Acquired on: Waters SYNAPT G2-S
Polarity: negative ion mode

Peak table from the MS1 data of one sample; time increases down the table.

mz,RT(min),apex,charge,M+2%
383.210,8.67,1.7e3,-,-
902.541,8.67,8.5e2,-,-
599.187,8.67,8.2e2,-,-
475.242,8.67,7.7e2,-,-
914.551,8.67,7.1e2,-,-
608.318,8.67,6.3e2,-,-
798.654,8.67,5.3e2,-,-
331.191,8.67,5.1e2,-,-
780.565,8.67,4.8e2,-,-
785.372,8.67,4.6e2,-,-
699.333,8.67,4.3e2,-,-
687.273,8.68,3.3e3,1,-
385.171,8.68,1.7e3,-,-
447.310,8.68,1.6e3,1,-
759.204,8.68,1.2e3,-,-
687.542,8.68,9.5e2,-,-
719.211,8.68,8.9e2,-,-
233.154,8.68,8.8e2,-,-
317.640,8.68,6.4e2,-,-
530.317,8.68,5.0e2,-,-
728.554,8.68,4.3e2,-,-
277.144,8.70,2.8e3,-,-
645.304,8.70,2.2e3,-,-
553.312,8.70,1.9e3,-,-
205.160,8.70,1.3e3,-,-
540.329,8.70,1.1e3,-,-
900.498,8.70,9.8e2,-,-
857.604,8.70,8.3e2,-,-
516.271,8.70,8.2e2,-,-
545.269,8.70,7.9e2,-,-
542.251,8.70,7.5e2,-,-
929.602,8.70,5.7e2,-,-
928.524,8.70,5.6e2,-,-
802.559,8.70,5.2e2,-,-
618.210,8.70,5.1e2,-,-
481.256,8.72,2.5e3,-,-
351.218,8.72,2.2e3,-,-
469.256,8.72,2.0e3,1,-
251.129,8.72,1.9e3,-,-
504.306,8.72,1.3e3,-,-
